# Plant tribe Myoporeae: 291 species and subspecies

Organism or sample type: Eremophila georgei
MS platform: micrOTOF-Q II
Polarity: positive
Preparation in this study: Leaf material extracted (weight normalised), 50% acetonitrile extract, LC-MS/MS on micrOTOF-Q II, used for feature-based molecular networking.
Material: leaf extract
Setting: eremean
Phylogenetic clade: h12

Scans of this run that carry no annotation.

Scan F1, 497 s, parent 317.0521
Vs (above 60% of base peak): 302.0418 | M (5-25%): 274.0508 / 303.0495 | W (below 5%): 85.0693 / 91.0540 / 153.0208 / 161.1327 / 168.0133 / 173.1322 / 304.0390

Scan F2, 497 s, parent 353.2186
Vs (above 60% of base peak): 299.1992 | S (25-60%): 81.0697 / 143.0845 / 171.1174 / 201.1289 / 215.1088 / 225.1263 / 243.1386 / 253.1942 / 281.1929

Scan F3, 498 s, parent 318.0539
Vs (above 60% of base peak): 302.0416 | M (5-25%): 274.0460 / 303.0468 / 304.0475 | W (below 5%): 168.0092 / 197.1353 / 229.1179

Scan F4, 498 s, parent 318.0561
Vs (above 60% of base peak): 302.0425 | M (5-25%): 303.0473 | W (below 5%): 168.0062 / 274.0510 / 304.0389

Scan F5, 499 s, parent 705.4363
Vs (above 60% of base peak): 299.1974 / 353.2309 | S (25-60%): 317.2106 | M (5-25%): 177.0528 / 300.2065 / 315.1949 / 318.2227 / 333.2355 / 335.2196 / 354.2370

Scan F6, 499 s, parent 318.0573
Vs (above 60% of base peak): 302.0431 | M (5-25%): 303.0475 | W (below 5%): 168.0070 / 274.0536 / 304.0422

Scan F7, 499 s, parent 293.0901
Vs (above 60% of base peak): 147.0448 | M (5-25%): 119.0496 / 148.0475 | W (below 5%): 91.0548

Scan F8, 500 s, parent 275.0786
Vs (above 60% of base peak): 147.0442 | S (25-60%): 119.0531 | M (5-25%): 143.0801 / 148.0483 / 228.1197 | W (below 5%): 229.1428

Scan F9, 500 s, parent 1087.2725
Vs (above 60% of base peak): 317.0692 | S (25-60%): 293.1014 | M (5-25%): 275.1005 / 294.1110 / 318.0710 | W (below 5%): 318.1410

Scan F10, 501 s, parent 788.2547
Vs (above 60% of base peak): 293.1029 | S (25-60%): 275.0965 | M (5-25%): 147.0459 / 231.0633 / 276.1006 / 294.1033 | W (below 5%): 277.0887 / 325.1811

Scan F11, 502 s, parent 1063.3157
Vs (above 60% of base peak): 293.1018 | S (25-60%): 275.0894 | M (5-25%): 147.0443 / 275.1441 / 276.0924 / 294.1052 | W (below 5%): 277.0975 / 295.1259 / 585.3112

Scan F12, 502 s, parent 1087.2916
Vs (above 60% of base peak): 317.0650 | S (25-60%): 293.1022 | M (5-25%): 294.1180 / 318.0727 | W (below 5%): 317.2394

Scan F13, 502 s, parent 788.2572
Vs (above 60% of base peak): 293.1024 | S (25-60%): 275.0897 | M (5-25%): 147.0428 / 276.0883 / 294.1060 / 295.1130 | W (below 5%): 205.0758 / 293.2220 / 309.1026 / 377.3642

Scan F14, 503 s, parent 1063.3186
Vs (above 60% of base peak): 293.1046 | M (5-25%): 275.0966 / 276.1215 / 294.1059 | W (below 5%): 147.0397 / 585.2399

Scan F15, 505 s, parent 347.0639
Vs (above 60% of base peak): 332.0538 | M (5-25%): 149.0945 / 184.0851 / 314.0698 / 317.0207 / 329.0913 / 333.0629 | W (below 5%): 171.0768 / 181.0972 / 287.1076

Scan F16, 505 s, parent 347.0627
Vs (above 60% of base peak): 332.0526 | M (5-25%): 286.0511 / 314.0414 / 333.0576 | W (below 5%): 97.0726 / 97.0978 / 165.0523 / 179.1649 / 229.1199 / 334.0618

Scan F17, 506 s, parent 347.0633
Vs (above 60% of base peak): 332.0536 | M (5-25%): 314.0420 / 333.0527 | W (below 5%): 119.0492 / 257.1854 / 285.1783 / 285.2166 / 286.0451 / 317.0350 / 331.0261

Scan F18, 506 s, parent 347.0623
Vs (above 60% of base peak): 332.0515 | M (5-25%): 157.1024 / 286.0486 / 314.0374 / 333.0540 | W (below 5%): 149.0936 / 168.0056 / 315.0498 / 317.0296 / 334.0640

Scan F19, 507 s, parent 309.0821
Vs (above 60% of base peak): 163.0400 | M (5-25%): 93.0717 / 95.0858 / 99.0513 / 121.1018 / 145.0268 / 145.1055 / 149.0973 / 164.0453 / 167.1197

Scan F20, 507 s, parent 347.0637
Vs (above 60% of base peak): 332.0540 | M (5-25%): 314.0426 / 333.0573 | W (below 5%): 101.0631 / 149.1103 / 153.0292 / 286.0460 / 317.0350 / 334.0516 / 334.1024

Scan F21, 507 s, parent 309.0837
Vs (above 60% of base peak): 163.0397 | M (5-25%): 83.0467 / 85.0268 / 93.0711 / 111.0451 / 121.0986 / 135.0501 / 145.0348 / 164.0404 / 217.0530

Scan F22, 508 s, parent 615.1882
Vs (above 60% of base peak): 287.0573 | M (5-25%): 149.0958 / 288.0597 / 311.1454 / 597.2049 / 598.1856 | W (below 5%): 237.1579 / 293.1328 / 347.2268

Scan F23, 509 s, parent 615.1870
Vs (above 60% of base peak): 287.0567 | M (5-25%): 145.0517 / 149.0973 / 288.0591 / 311.1566 / 597.1843 / 597.2675 | W (below 5%): 150.1031 / 293.1382 / 598.1864

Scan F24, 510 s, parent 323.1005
Vs (above 60% of base peak): 177.0551 | S (25-60%): 145.0286 | M (5-25%): 178.0588 | W (below 5%): 111.0428 / 117.0326 / 137.0613 / 149.0602 / 163.0386 / 231.0836 / 247.1202

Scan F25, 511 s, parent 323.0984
Vs (above 60% of base peak): 177.0549 | M (5-25%): 145.0290 / 178.0579 | W (below 5%): 117.0335 / 137.0588 / 146.0313 / 163.0414

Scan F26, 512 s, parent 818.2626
Vs (above 60% of base peak): 323.1124 | S (25-60%): 305.1086 | M (5-25%): 177.0533 / 306.0974 / 324.1172 | W (below 5%): 325.1181 / 472.8195

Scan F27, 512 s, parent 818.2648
Vs (above 60% of base peak): 323.1130 | S (25-60%): 305.1040 | M (5-25%): 163.0357 / 306.1105 / 324.1177 | W (below 5%): 391.8014

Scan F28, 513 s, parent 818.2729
Vs (above 60% of base peak): 323.1121 | S (25-60%): 305.1038 | M (5-25%): 177.0543 / 306.1067 / 324.1147 / 325.1134 | W (below 5%): 231.0383 / 729.3702

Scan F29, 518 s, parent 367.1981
Vs (above 60% of base peak): 295.1725 | S (25-60%): 81.0684 / 191.1091 / 215.1075 / 239.1086 / 257.1917 / 267.1745 / 285.1893 / 303.2012 | M (5-25%): 239.1774

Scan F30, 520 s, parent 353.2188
Vs (above 60% of base peak): 191.1076 | S (25-60%): 145.1031 / 192.1126 / 299.2115 | M (5-25%): 81.0712 / 149.0593 / 201.1252 / 217.1178 / 225.1233 / 281.1982

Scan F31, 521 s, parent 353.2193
Vs (above 60% of base peak): 191.1086 | M (5-25%): 81.0699 / 135.0424 / 143.0849 / 145.1020 / 173.0959 / 192.1118 / 217.1274 / 281.1926 / 299.2046

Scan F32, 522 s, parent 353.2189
Vs (above 60% of base peak): 191.1074 | S (25-60%): 299.1992 | M (5-25%): 81.0694 / 91.0549 / 145.1013 / 149.0608 / 189.0897 / 192.1089 / 217.1225 / 281.1899

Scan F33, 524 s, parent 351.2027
Vs (above 60% of base peak): 191.1068 | S (25-60%): 145.1012 / 297.1841 | M (5-25%): 81.0704 / 83.0860 / 143.0860 / 149.0608 / 169.1004 / 171.1156 / 299.1985

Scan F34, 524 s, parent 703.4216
Vs (above 60% of base peak): 191.1072 / 299.2013 / 317.2133 / 353.2348 | S (25-60%): 297.1882 / 315.1951 / 333.2079 / 335.2198 / 351.2202 / 352.2193

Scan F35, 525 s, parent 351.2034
Vs (above 60% of base peak): 191.1075 | S (25-60%): 81.0701 / 85.0662 / 145.1012 / 149.0601 / 297.1842 | M (5-25%): 83.0846 / 169.1018 / 227.1057 / 299.2002

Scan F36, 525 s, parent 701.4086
Vs (above 60% of base peak): 297.1868 / 315.1930 / 333.2028 / 351.2176 | S (25-60%): 191.1074 / 299.2008 / 317.2101 / 353.2325 | M (5-25%): 316.2001 / 352.2228

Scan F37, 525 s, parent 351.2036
Vs (above 60% of base peak): 191.1069 | S (25-60%): 81.0691 / 83.0859 / 85.0668 / 105.0699 / 145.1013 / 171.1161 / 187.1113 / 189.0927 / 297.1856

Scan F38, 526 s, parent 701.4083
Vs (above 60% of base peak): 297.1849 / 315.1985 / 333.2038 / 351.2157 | S (25-60%): 191.1086 / 299.2025 / 317.2086 / 353.2361 | M (5-25%): 316.1981 / 352.2237

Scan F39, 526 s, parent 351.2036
Vs (above 60% of base peak): 191.1064 / 297.1856 | S (25-60%): 85.0661 / 145.1005 / 149.0598 / 171.1167 / 189.0908 / 227.1090 / 279.1755 / 299.2027

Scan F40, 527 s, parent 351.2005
Vs (above 60% of base peak): 191.1071 / 297.1884 | S (25-60%): 81.0699 / 83.0854 / 145.1024 / 149.0605 / 171.1142 / 187.1121 / 227.1062 / 241.1246

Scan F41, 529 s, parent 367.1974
Vs (above 60% of base peak): 313.1785 / 331.1922 | S (25-60%): 205.0863 | M (5-25%): 85.0651 / 95.0845 / 145.1008 / 269.1864 / 295.1716 / 314.1875 / 349.2010

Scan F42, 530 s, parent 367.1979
Vs (above 60% of base peak): 313.1802 / 331.1927 | S (25-60%): 85.0644 / 205.0852 / 295.1713 / 349.1980 | M (5-25%): 109.1008 / 285.1803 / 314.1868 / 332.1924

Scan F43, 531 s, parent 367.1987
Vs (above 60% of base peak): 313.1790 | S (25-60%): 81.0707 / 85.0639 / 295.1676 / 314.1799 / 331.1934 | M (5-25%): 205.0862 / 267.1762 / 301.1785 / 349.2039

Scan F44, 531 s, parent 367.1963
Vs (above 60% of base peak): 313.1796 / 331.1916 | S (25-60%): 85.0649 / 314.1855 / 349.2008 | M (5-25%): 81.0695 / 205.0854 / 285.1837 / 295.1718 / 349.2480

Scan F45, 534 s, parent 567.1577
Vs (above 60% of base peak): 405.1174 | S (25-60%): 406.1191 | M (5-25%): 93.0704 / 107.0973 / 121.1024 / 149.0931 / 151.0929 / 167.1072 / 179.0672 / 407.1223

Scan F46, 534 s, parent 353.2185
Vs (above 60% of base peak): 299.2015 | S (25-60%): 81.0692 / 95.0848 / 145.1009 / 171.1153 / 183.1141 / 201.1263 / 243.2110 / 253.1941 / 271.2053

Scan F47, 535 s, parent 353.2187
Vs (above 60% of base peak): 299.2015 | S (25-60%): 105.0691 / 145.1019 / 171.1170 / 183.1177 / 243.2096 / 253.1948 / 271.2056 / 281.1902 | M (5-25%): 81.0701

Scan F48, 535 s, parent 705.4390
Vs (above 60% of base peak): 299.2008 / 353.2334 | S (25-60%): 317.2108 | M (5-25%): 271.2063 / 289.2166 / 300.2038 / 318.2150 / 354.2362 | W (below 5%): 335.2249 / 355.2370

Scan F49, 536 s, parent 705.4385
Vs (above 60% of base peak): 299.2008 / 353.2327 | S (25-60%): 317.2109 | M (5-25%): 271.2066 / 289.2157 / 300.2036 / 318.2147 / 354.2360 | W (below 5%): 335.2211 / 355.2352

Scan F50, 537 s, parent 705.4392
Vs (above 60% of base peak): 299.2006 / 353.2327 | S (25-60%): 317.2114 | M (5-25%): 271.2065 / 289.2162 / 300.2041 / 318.2155 / 354.2364 | W (below 5%): 253.1940 / 335.2197

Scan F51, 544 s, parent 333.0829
Vs (above 60% of base peak): 153.0184 | S (25-60%): 175.0400 / 207.0668 | M (5-25%): 91.0551 / 119.0473 / 147.0416 / 154.0202 / 159.1172 / 179.0338 / 208.0665

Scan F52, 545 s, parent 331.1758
Vs (above 60% of base peak): 153.0190 / 207.0657 | S (25-60%): 175.0385 | M (5-25%): 105.0729 / 119.0498 / 145.1031 / 147.0461 / 154.0271 / 179.0306 / 185.1332

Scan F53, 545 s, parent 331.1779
Vs (above 60% of base peak): 153.0178 / 207.0665 | S (25-60%): 175.0417 | M (5-25%): 133.1026 / 147.0452 / 154.0205 / 179.0357 / 181.0877 / 185.1332 / 197.1248

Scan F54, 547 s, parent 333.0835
Vs (above 60% of base peak): 153.0204 | S (25-60%): 175.0409 / 179.0338 / 207.0663 | M (5-25%): 81.0691 / 105.0677 / 119.0469 / 131.0877 / 147.0432 / 208.0712

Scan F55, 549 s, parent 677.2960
Vs (above 60% of base peak): 163.0405 | S (25-60%): 191.1060 / 299.2004 / 317.2131 | M (5-25%): 164.0452 / 300.2144 / 307.0774 / 318.2186 / 325.0961 / 335.2260

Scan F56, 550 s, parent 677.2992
Vs (above 60% of base peak): 163.0401 | S (25-60%): 191.1059 / 299.1987 / 325.0881 | M (5-25%): 164.0414 / 317.2199 / 318.2103 / 325.1269 / 326.0933 / 335.2219

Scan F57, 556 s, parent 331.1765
Vs (above 60% of base peak): 183.0287 | M (5-25%): 133.0565 / 145.0350 / 149.0551 / 161.0559 / 168.0032 / 177.0555 / 211.1111 / 267.1768 / 297.1770

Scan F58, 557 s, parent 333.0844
Vs (above 60% of base peak): 183.0290 | S (25-60%): 177.0550 | M (5-25%): 145.0292 / 168.0038 / 184.0338 | W (below 5%): 117.0674 / 147.0467 / 169.0205 / 178.0605 / 297.1650

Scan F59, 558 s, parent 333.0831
Vs (above 60% of base peak): 183.0290 | S (25-60%): 177.0541 | M (5-25%): 145.0277 / 168.0058 / 184.0304 | W (below 5%): 145.1075 / 146.0325 / 150.0657 / 169.0088 / 178.0609

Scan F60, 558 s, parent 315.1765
Vs (above 60% of base peak): 81.0691 / 133.1003 / 185.1348 / 187.1506 | S (25-60%): 105.0694 / 131.0863 / 143.0847 / 157.1001 / 183.1184 / 297.1860

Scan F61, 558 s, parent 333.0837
Vs (above 60% of base peak): 183.0297 | S (25-60%): 177.0540 | M (5-25%): 145.0288 / 168.0062 / 184.0313 | W (below 5%): 137.0617 / 150.0637 / 161.1298 / 169.0120 / 209.0450

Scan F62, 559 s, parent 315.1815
Vs (above 60% of base peak): 105.0704 / 131.0867 / 143.0846 / 187.1506 | S (25-60%): 95.0847 / 133.0999 / 159.1162 / 185.1325 / 197.1283 / 198.1355

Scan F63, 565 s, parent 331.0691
Vs (above 60% of base peak): 183.0292 / 315.0476 / 316.0556 | S (25-60%): 91.0512 / 145.1027 / 153.0181 / 185.0989 / 203.1425 / 287.1992 / 316.3797

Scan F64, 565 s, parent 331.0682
Vs (above 60% of base peak): 315.0517 | S (25-60%): 153.0171 / 183.0285 / 270.0552 / 316.0538 | M (5-25%): 111.0793 / 143.0866 / 285.1991 / 287.0684 / 287.1967

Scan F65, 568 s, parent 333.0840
Vs (above 60% of base peak): 153.0184 / 207.0654 | S (25-60%): 175.0414 / 331.0789 | M (5-25%): 147.0452 / 167.0702 / 179.0331 / 208.0690 / 315.0526 / 316.0583

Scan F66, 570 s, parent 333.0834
Vs (above 60% of base peak): 153.0192 / 175.0394 / 207.0661 | S (25-60%): 179.0340 | M (5-25%): 147.0441 / 167.0712 / 181.0870 / 208.0695 / 231.0657 / 331.0806

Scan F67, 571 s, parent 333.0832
Vs (above 60% of base peak): 153.0183 / 207.0666 | S (25-60%): 175.0389 / 179.0350 | M (5-25%): 147.0446 / 154.0213 / 167.0709 / 176.0447 / 208.0686 / 331.0851

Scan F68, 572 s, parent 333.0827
Vs (above 60% of base peak): 153.0184 / 207.0660 | S (25-60%): 175.0391 / 179.0345 | M (5-25%): 119.0477 / 147.0440 / 154.0213 / 167.0694 / 208.0673 / 331.0817

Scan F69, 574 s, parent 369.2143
Vs (above 60% of base peak): 229.1236 / 299.2025 | S (25-60%): 171.1154 / 215.1067 / 217.1199 / 281.1864 / 316.2025 | M (5-25%): 190.0606 / 230.1303 / 271.2090

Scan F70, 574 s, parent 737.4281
Vs (above 60% of base peak): 299.1998 / 369.2276 | S (25-60%): 316.2047 / 370.2295 | M (5-25%): 271.2050 / 300.2046 / 317.2138 / 333.2089 / 334.2122 / 371.2316

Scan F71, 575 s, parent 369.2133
Vs (above 60% of base peak): 229.1226 | S (25-60%): 171.1170 / 299.2000 | M (5-25%): 187.1110 / 201.1278 / 215.1056 / 230.1272 / 246.1234 / 271.2020 / 316.2026

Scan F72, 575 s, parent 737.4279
Vs (above 60% of base peak): 299.2009 / 369.2275 | S (25-60%): 316.2029 | M (5-25%): 300.2044 / 315.1933 / 317.2091 / 333.2074 / 334.2147 / 370.2325 | W (below 5%): 271.2043

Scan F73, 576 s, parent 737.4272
Vs (above 60% of base peak): 299.2008 / 369.2271 | S (25-60%): 316.2030 | M (5-25%): 271.2061 / 300.2047 / 317.2091 / 333.2074 / 334.2124 / 370.2316 | W (below 5%): 315.1947

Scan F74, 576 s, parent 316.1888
Vs (above 60% of base peak): 229.1224 | S (25-60%): 145.0980 / 187.1125 / 201.1276 / 230.1243 | M (5-25%): 81.0685 / 145.0643 / 171.1133 / 197.1303 / 299.1987

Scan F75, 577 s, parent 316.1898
Vs (above 60% of base peak): 229.1247 | S (25-60%): 187.1126 | M (5-25%): 81.0696 / 143.0856 / 145.1026 / 201.1271 / 230.1273 / 243.1420 / 271.2065 / 299.1970

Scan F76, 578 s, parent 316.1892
Vs (above 60% of base peak): 229.1243 | M (5-25%): 131.0876 / 145.0650 / 171.1200 / 187.1118 / 201.1269 / 215.1089 / 215.1375 / 230.1279 / 299.1968

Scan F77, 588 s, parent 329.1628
Vs (above 60% of base peak): 316.0569 | M (5-25%): 270.0535 / 298.0468 / 317.0639 | W (below 5%): 107.0839 / 143.0864 / 167.9998 / 311.1562

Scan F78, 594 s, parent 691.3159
Vs (above 60% of base peak): 177.0541 | S (25-60%): 299.2004 | M (5-25%): 178.0591 / 191.1070 / 195.0637 / 300.2159 / 317.2095 / 339.1087 / 340.1139 | W (below 5%): 192.1057

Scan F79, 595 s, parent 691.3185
Vs (above 60% of base peak): 177.0548 | S (25-60%): 191.1043 / 299.1983 / 339.1077 | M (5-25%): 178.0601 / 195.0634 / 300.2082 / 317.2158 / 335.2127 / 340.1112

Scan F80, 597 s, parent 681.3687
Vs (above 60% of base peak): 331.0836 | S (25-60%): 191.1079 / 299.2019 / 311.1474 | M (5-25%): 149.0951 / 167.1084 / 300.1957 / 317.2103 / 332.0769 / 335.2166

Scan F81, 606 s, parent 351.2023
Vs (above 60% of base peak): 165.0547 / 315.1950 | S (25-60%): 81.0705 / 85.0657 / 95.0857 / 109.1007 / 149.0606 / 269.1899 / 297.1831 / 316.1972

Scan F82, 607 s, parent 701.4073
Vs (above 60% of base peak): 315.1959 / 351.2169 | S (25-60%): 333.2065 | M (5-25%): 165.0549 / 297.1848 / 316.1989 / 334.2102 / 352.2196 | W (below 5%): 269.1873 / 287.2014

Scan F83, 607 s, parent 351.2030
Vs (above 60% of base peak): 165.0561 / 315.1953 | S (25-60%): 81.0691 / 85.0641 / 95.0858 / 109.1017 / 149.0600 / 269.1904 / 316.1983 | M (5-25%): 151.0397

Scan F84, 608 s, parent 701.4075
Vs (above 60% of base peak): 315.1954 / 351.2169 | S (25-60%): 333.2057 | M (5-25%): 165.0544 / 287.2018 / 297.1851 / 316.1985 / 334.2101 / 352.2207 | W (below 5%): 205.0861

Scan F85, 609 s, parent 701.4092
Vs (above 60% of base peak): 315.1953 / 351.2171 | S (25-60%): 333.2058 | M (5-25%): 165.0549 / 287.2010 / 297.1858 / 316.2000 / 334.2084 / 352.2207 | W (below 5%): 191.0700

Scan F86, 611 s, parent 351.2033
Vs (above 60% of base peak): 165.0553 / 315.1952 | S (25-60%): 81.0697 / 85.0644 / 95.0860 / 109.1010 / 149.0604 / 217.1241 | M (5-25%): 93.0695 / 107.0862

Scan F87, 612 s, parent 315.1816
Vs (above 60% of base peak): 81.0682 / 95.0864 / 109.0997 / 149.0614 / 165.0560 | S (25-60%): 91.0557 / 107.0477 / 131.0846 / 147.0804 / 151.0354

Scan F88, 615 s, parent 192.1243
Vs (above 60% of base peak): 119.0495 | S (25-60%): 91.0538 | M (5-25%): 65.0382 / 72.0439 / 109.0746 / 120.0537 | W (below 5%): 107.0492 / 132.0486 / 135.0494 / 158.0702

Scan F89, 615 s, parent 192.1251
Vs (above 60% of base peak): 119.0495 | S (25-60%): 91.0541 | M (5-25%): 65.0361 / 72.0439 / 105.0729 / 109.0663 / 120.0500 | W (below 5%): 92.0613 / 118.0715 / 163.0450

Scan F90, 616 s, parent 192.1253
Vs (above 60% of base peak): 91.0548 / 119.0506 | M (5-25%): 72.0437 / 92.0585 / 109.0616 / 120.0555 | W (below 5%): 67.0483 / 100.0797

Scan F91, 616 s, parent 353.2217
Vs (above 60% of base peak): 81.0690 / 85.0643 / 217.1241 / 253.1927 / 281.1862 / 299.2013 | S (25-60%): 95.0843 / 171.1155 / 197.1326 / 271.2078

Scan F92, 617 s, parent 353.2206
Vs (above 60% of base peak): 81.0702 / 85.0646 / 145.0992 / 217.1226 / 253.1935 / 281.1889 / 299.1980 | S (25-60%): 95.0857 / 171.1148 / 271.2024

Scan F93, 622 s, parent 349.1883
Vs (above 60% of base peak): 187.0763 | S (25-60%): 81.0694 / 85.0636 / 95.0855 / 109.1013 / 165.0535 / 205.0877 / 295.1714 / 313.1800 / 315.1964

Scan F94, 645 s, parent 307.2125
Vs (above 60% of base peak): 121.0640 | S (25-60%): 81.0696 / 93.0712 / 95.0853 / 107.0485 / 147.0812 / 161.0948 | M (5-25%): 69.0707 / 105.0695 / 107.0852

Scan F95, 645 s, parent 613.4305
Vs (above 60% of base peak): 307.2264 | S (25-60%): 195.1800 / 289.2134 | M (5-25%): 85.0658 / 107.0522 / 121.0635 / 161.0957 / 271.2112 / 290.2254 / 308.2244

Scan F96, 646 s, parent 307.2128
Vs (above 60% of base peak): 121.0649 / 147.0815 | S (25-60%): 69.0701 / 95.0860 / 107.0489 / 159.0814 / 161.0992 | M (5-25%): 81.0681 / 85.0648 / 93.0704

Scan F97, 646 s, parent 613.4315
Vs (above 60% of base peak): 307.2286 | M (5-25%): 85.0651 / 121.0660 / 147.0782 / 161.0954 / 162.1002 / 195.1736 / 271.2057 / 289.2159 / 308.2345

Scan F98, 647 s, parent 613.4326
Vs (above 60% of base peak): 307.2282 | S (25-60%): 289.2177 | M (5-25%): 85.0632 / 121.0694 / 161.0969 / 187.1114 / 195.1776 / 201.1251 / 271.2057 / 308.2275

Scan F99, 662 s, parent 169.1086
Vs (above 60% of base peak): 109.1017 | M (5-25%): 67.0547 / 69.0687 / 79.0642 / 81.0692 / 104.0490 / 110.1022 / 123.1197 / 143.0835 | W (below 5%): 71.0506

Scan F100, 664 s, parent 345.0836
Vs (above 60% of base peak): 312.0616 / 330.0727 | S (25-60%): 284.0674 | M (5-25%): 285.0699 / 313.0754 / 329.0521 / 329.1117 / 330.1467 / 331.0801 / 332.0774
